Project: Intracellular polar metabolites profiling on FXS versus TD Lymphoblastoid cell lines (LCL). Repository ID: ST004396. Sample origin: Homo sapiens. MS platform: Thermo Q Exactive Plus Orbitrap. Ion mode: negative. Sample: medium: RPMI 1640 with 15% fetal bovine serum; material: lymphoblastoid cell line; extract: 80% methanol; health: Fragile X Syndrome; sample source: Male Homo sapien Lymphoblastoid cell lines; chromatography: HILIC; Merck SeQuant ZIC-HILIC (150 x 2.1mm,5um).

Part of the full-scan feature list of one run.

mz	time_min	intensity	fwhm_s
140.975	9.49	1.5e5	11
198.917	9.49	1.5e5	16
161.082	9.49	1.5e5	4
160.062	9.49	1.4e5	12
133.040	9.49	1.4e5	13
94.003	9.49	1.3e5	10
228.089	9.49	1.3e5	4
225.089	9.49	1.2e5	9
216.915	9.49	1.2e5	7
224.094	9.49	1.0e5	4
229.084	9.49	1.0e5	4
241.084	9.49	8.1e4	4
244.084	9.49	7.6e4	4
227.105	9.49	7.1e4	4
232.084	9.49	6.8e4	4
330.880	9.49	5.6e4	20
267.100	9.49	5.2e4	4
282.111	9.49	4.9e4	4
221.068	9.49	4.8e4	4
259.095	9.49	4.7e4	6
654.759	9.49	4.6e4	4
233.068	9.49	4.6e4	4
223.073	9.49	4.5e4	4
635.246	9.49	4.3e4	4
251.105	9.49	4.3e4	4
249.089	9.49	4.1e4	4
268.095	9.49	3.8e4	4
285.111	9.49	3.7e4	4
454.976	9.49	5.7e4	9
90.008	9.51	3.0e5	13
78.961	9.51	1.9e5	6
488.878	9.51	1.7e5	17
398.886	9.51	1.7e5	18
308.058	9.51	1.2e5	14
118.950	9.51	1.2e5	26
169.122	9.51	8.2e4	9
242.220	9.51	7.9e4	4
397.890	9.51	5.4e4	19
125.899	9.51	4.7e4	7
595.145	9.51	4.1e4	30
382.551	9.51	4.1e4	7
526.824	9.51	3.9e4	23
338.989	9.52	1.3e5	13
634.745	9.52	4.5e4	13
71.012	9.53	4.0e5	6
480.982	9.53	3.5e5	13
152.995	9.53	3.1e5	9
241.012	9.53	2.7e5	9
610.800	9.53	1.4e5	20
96.955	9.53	1.3e5	10
122.032	9.53	9.0e4	20
181.071	9.53	8.2e4	12
225.186	9.53	6.1e4	4
226.073	9.53	5.9e4	12
167.070	9.53	5.7e4	6
239.105	9.53	5.6e4	10
428.847	9.53	4.9e4	9
281.103	9.53	4.0e4	4
535.789	9.53	4.0e4	4
478.922	9.54	6.9e4	11
96.960	9.56	3.1e5	13
111.019	9.56	3.0e5	36
111.055	9.56	2.0e5	6
133.062	9.56	1.5e5	4
133.034	9.56	7.5e4	14
380.945	9.56	6.0e4	11
413.871	9.56	4.9e4	23
232.902	9.56	4.6e4	13
576.899	9.56	4.6e4	4
287.995	9.56	4.4e4	9
257.045	9.56	4.0e4	4
256.902	9.56	4.0e4	4
301.238	9.56	3.9e4	4
298.859	9.56	3.8e4	17
534.805	9.56	9.1e4	20
125.023	9.58	1.8e5	20
436.828	9.58	1.4e5	20
428.856	9.58	5.6e4	4
72.992	9.61	3.7e5	7
276.025	9.61	1.3e5	8
143.034	9.61	1.1e5	20
122.019	9.61	1.1e5	10
145.086	9.61	9.2e4	6
182.996	9.61	8.0e4	26
274.025	9.61	3.7e5	8
277.033	9.61	1.8e5	13
414.868	9.61	4.1e4	9
101.059	9.63	3.3e5	370
124.028	9.63	1.5e5	9
150.979	9.63	1.2e5	12
237.980	9.63	8.3e4	5
133.762	9.63	7.3e4	9
132.270	9.63	7.1e4	6
167.107	9.63	7.1e4	10
339.200	9.63	7.0e4	56
221.154	9.63	6.3e4	6
227.129	9.63	4.1e4	4
412.883	9.63	3.8e5	23
532.842	9.63	4.3e4	25
238.977	9.65	2.2e5	10
434.864	9.65	7.9e4	24
141.127	9.65	6.0e4	16
244.059	9.65	5.5e4	4
221.060	9.65	4.9e4	7
243.044	9.65	4.1e4	23
299.015	9.65	3.8e4	9
510.860	9.66	7.2e4	24
133.021	9.68	1.6e5	6
141.018	9.68	9.4e4	13
103.002	9.68	7.7e4	13
215.032	9.68	7.6e4	9
240.072	9.68	4.8e4	6
96.999	9.70	8.8e4	14
183.102	9.70	6.8e4	9
146.060	9.70	4.9e4	9
165.018	9.73	3.7e5	13
445.053	9.73	1.2e5	10
144.110	9.73	6.7e4	25
163.024	9.73	4.9e4	7
437.177	9.73	4.4e4	40
121.980	9.73	4.0e4	13
127.039	9.73	3.8e4	9
224.004	9.75	5.4e4	10
73.028	9.77	4.1e5	13
74.992	9.77	2.2e5	12
409.146	9.77	1.2e5	38
122.019	9.77	1.0e5	12
135.030	9.77	9.1e4	19
119.034	9.77	6.0e4	30
125.899	9.77	5.8e4	9
387.010	9.78	5.4e4	14
98.023	9.80	3.9e5	74
136.050	9.80	3.7e5	13
289.033	9.80	2.3e5	13
286.478	9.80	2.0e5	13
311.169	9.80	1.9e5	62
94.003	9.80	1.6e5	7
170.996	9.80	1.6e5	71
603.966	9.80	1.3e5	15
158.046	9.80	1.2e5	17
116.024	9.80	1.1e5	16
188.057	9.80	1.0e5	16
252.491	9.80	9.2e4	11
191.057	9.80	8.5e4	16
149.008	9.80	8.5e4	12
132.019	9.80	7.7e4	9
125.060	9.80	7.1e4	12
152.926	9.80	6.9e4	20
135.066	9.80	6.1e4	10
177.041	9.80	5.7e4	14
230.104	9.80	5.3e4	14
167.057	9.80	5.3e4	7
237.089	9.80	5.2e4	17
159.030	9.80	5.0e4	9
147.030	9.80	4.8e4	6
674.924	9.80	4.6e4	14
151.075	9.80	4.2e4	9
223.073	9.80	4.2e4	12
253.084	9.80	4.1e4	4
242.104	9.80	4.0e4	13
80.010	9.80	3.9e4	10
573.964	9.80	3.7e5	13
287.477	9.80	3.7e4	6
90.970	9.82	2.4e5	86
516.973	9.82	2.3e5	7
423.161	9.82	1.5e5	43
138.066	9.82	9.4e4	12
201.077	9.82	9.2e4	19
178.061	9.82	7.5e4	10
96.055	9.82	7.3e4	10
165.077	9.82	7.0e4	14
312.464	9.82	5.6e4	10
265.148	9.82	5.6e4	67
205.072	9.82	5.6e4	16
576.946	9.82	5.4e4	12
395.130	9.82	5.3e4	61
176.046	9.82	5.2e4	13
76.990	9.82	5.1e4	19
137.096	9.82	4.2e4	12
535.037	9.83	2.8e5	10
297.153	9.83	1.0e5	74
264.474	9.85	1.9e5	10
154.061	9.85	5.9e4	19
199.097	9.85	5.2e4	28
151.039	9.85	4.6e4	17
102.987	9.85	4.3e4	20
139.075	9.85	4.1e4	32
226.996	9.85	4.4e4	12
96.965	9.87	1.7e5	10
723.912	9.87	1.5e5	16
96.976	9.87	5.9e4	6
76.003	9.87	3.8e4	13
96.959	9.89	3.3e5	6
116.079	9.89	2.4e5	332
421.066	9.89	1.8e5	10
326.188	9.89	5.5e4	68
404.999	9.90	7.4e4	12
565.002	9.90	5.6e4	13
152.985	9.92	2.8e5	12
104.024	9.92	5.6e4	6
323.028	9.92	3.7e4	16
282.020	9.94	1.6e5	9
96.965	9.94	1.5e5	10
122.019	9.94	9.9e4	22
167.107	9.94	4.4e4	55
203.057	9.94	4.0e4	7
105.018	9.94	4.0e4	7
210.078	9.97	1.1e5	12
174.078	9.97	7.0e4	6
146.054	9.97	6.9e4	16
193.072	9.97	5.9e4	6
213.015	9.97	5.5e4	17
176.057	9.97	5.2e4	9
125.898	9.97	5.2e4	6
308.978	9.97	4.8e4	10
226.073	9.97	4.7e4	7
240.089	9.97	4.3e4	17
169.051	9.97	4.1e4	6
500.972	9.99	5.3e4	10
147.030	9.99	5.0e4	9
96.979	9.99	4.7e4	9
158.081	9.99	3.8e4	16
272.000	10.01	9.0e4	11
133.990	10.01	6.8e4	64
189.051	10.01	5.9e4	12
125.899	10.01	4.5e4	6
289.115	10.02	2.0e5	10
387.092	10.04	4.1e4	10
108.055	10.06	9.3e4	7
362.051	10.06	6.7e4	12
156.110	10.06	4.0e4	6
125.096	10.06	3.9e4	13
182.996	10.06	3.9e4	9
625.946	10.07	6.9e4	13
157.051	10.09	4.0e5	6
124.050	10.09	3.3e5	6
186.078	10.09	3.1e5	6
150.066	10.09	3.1e5	6
130.040	10.09	3.0e5	6
108.019	10.09	2.9e5	6
110.035	10.09	2.4e5	26
105.044	10.09	2.3e5	7
162.066	10.09	2.3e5	6
189.077	10.09	2.2e5	6
93.008	10.09	2.0e5	6
137.034	10.09	1.8e5	6
94.003	10.09	1.7e5	6
160.051	10.09	1.5e5	6
138.066	10.09	1.4e5	7
176.926	10.09	1.2e5	10
146.071	10.09	1.2e5	6
134.071	10.09	1.2e5	6
150.030	10.09	1.1e5	4
116.024	10.09	1.1e5	6
190.073	10.09	1.1e5	6
319.044	10.09	1.1e5	25
139.050	10.09	1.0e5	28
120.019	10.09	8.9e4	6
188.057	10.09	8.8e4	6
161.082	10.09	8.5e4	6
160.062	10.09	8.4e4	6
201.077	10.09	8.0e4	6
96.055	10.09	7.8e4	6
151.050	10.09	7.7e4	6
159.030	10.09	6.9e4	6
205.072	10.09	6.6e4	6
226.073	10.09	5.8e4	6
153.029	10.09	5.8e4	6
203.093	10.09	5.7e4	6
211.073	10.09	5.6e4	6
155.070	10.09	5.2e4	20
126.018	10.09	4.8e4	47
199.062	10.09	4.8e4	6
213.077	10.09	4.8e4	13
142.040	10.09	4.7e4	6
240.089	10.09	4.5e4	7
112.003	10.09	4.2e4	16
167.057	10.09	4.1e4	15
126.030	10.09	4.0e4	9
96.044	10.09	3.9e4	20
108.044	10.09	3.9e4	20
314.905	10.11	2.9e5	42
139.006	10.11	5.6e4	41
193.993	10.11	5.1e4	10
309.507	10.11	4.4e4	12
183.138	10.11	4.3e4	86
193.123	10.11	4.1e4	51
426.012	10.12	5.2e4	8
132.029	10.14	4.0e5	12
259.022	10.14	2.6e5	12
196.894	10.14	2.5e5	60
412.882	10.14	1.7e5	35
241.012	10.14	1.4e5	9
179.019	10.14	8.3e4	15
338.989	10.14	8.2e4	9
125.899	10.14	6.6e4	6
273.013	10.14	5.4e4	8
96.972	10.16	9.4e4	12
80.010	10.16	5.7e4	238
144.065	10.16	5.2e4	30
146.060	10.16	4.3e4	54
123.021	10.16	4.3e4	17
151.075	10.16	4.2e4	7
87.007	10.18	2.4e5	50
412.870	10.18	1.1e5	38
356.999	10.18	1.0e5	10
122.028	10.18	9.0e4	12
127.050	10.18	7.7e4	54
349.054	10.18	4.6e4	20
112.050	10.18	4.4e4	7
130.040	10.21	3.4e5	6
80.964	10.21	2.0e5	12
173.046	10.21	1.7e5	6
184.062	10.21	1.5e5	19
144.056	10.21	1.3e5	26
133.040	10.21	1.2e5	6
190.073	10.21	1.2e5	6
213.089	10.21	1.2e5	6
166.061	10.21	9.9e4	19
135.055	10.21	9.9e4	16
178.061	10.21	9.8e4	6
303.083	10.21	9.6e4	10
140.045	10.21	9.4e4	6
203.057	10.21	7.8e4	4
165.077	10.21	7.4e4	16
132.019	10.21	7.4e4	6
156.056	10.21	6.9e4	16
199.073	10.21	6.7e4	17
742.069	10.21	6.1e4	12
158.071	10.21	6.0e4	15
200.057	10.21	6.0e4	16
176.046	10.21	5.9e4	17
243.100	10.21	5.9e4	6
211.073	10.21	5.8e4	16
169.051	10.21	5.4e4	6
101.034	10.21	4.7e4	35
152.926	10.21	4.4e4	23
135.018	10.21	4.3e4	6
176.082	10.21	4.3e4	15
217.072	10.21	4.2e4	10
244.084	10.21	4.0e4	4
215.093	10.21	3.8e4	6
223.073	10.21	3.8e4	6
434.864	10.21	6.9e4	36
122.031	10.23	6.2e4	13
154.974	10.23	4.3e4	7
425.081	10.24	5.1e4	13
282.963	10.26	2.3e5	13
380.015	10.26	5.7e4	13
91.029	10.28	3.5e5	4
421.066	10.28	1.8e5	12
370.979	10.28	1.6e5	10
336.887	10.28	8.9e4	41
122.019	10.28	8.4e4	16
275.089	10.28	6.6e4	9
511.177	10.28	4.9e4	15
216.915	10.28	4.8e4	31
125.899	10.31	7.0e4	15
204.088	10.31	6.7e4	17
158.035	10.31	5.2e4	12
209.030	10.31	5.1e4	17
230.068	10.31	5.0e4	24
232.084	10.31	4.7e4	17
532.826	10.31	3.9e4	41
402.011	10.31	1.2e5	13
120.055	10.33	3.9e5	17
133.051	10.33	3.4e5	12
118.997	10.33	3.2e5	13
118.040	10.33	3.2e5	12
186.078	10.33	2.8e5	17
90.008	10.33	2.2e5	13
147.066	10.33	2.2e5	12
149.046	10.33	1.9e5	19
172.062	10.33	1.8e5	12
177.077	10.33	1.8e5	17
198.078	10.33	1.8e5	17
187.062	10.33	1.8e5	19
146.035	10.33	1.4e5	12
119.024	10.33	1.3e5	25
216.088	10.33	1.2e5	17
164.045	10.33	1.2e5	12
214.073	10.33	1.0e5	13
210.078	10.33	9.8e4	12
120.019	10.33	9.6e4	12
133.059	10.33	8.6e4	13
174.077	10.33	8.1e4	7
200.093	10.33	7.4e4	19
196.062	10.33	6.9e4	19
147.030	10.33	6.7e4	9
142.040	10.33	5.8e4	16
203.093	10.33	5.8e4	10
164.082	10.33	5.6e4	19
155.035	10.33	5.6e4	9
232.979	10.33	5.4e4	10
165.040	10.33	5.1e4	35
199.062	10.33	5.0e4	10
108.044	10.33	4.9e4	16
227.105	10.33	4.4e4	7
188.093	10.33	4.2e4	10
207.088	10.33	3.9e4	12
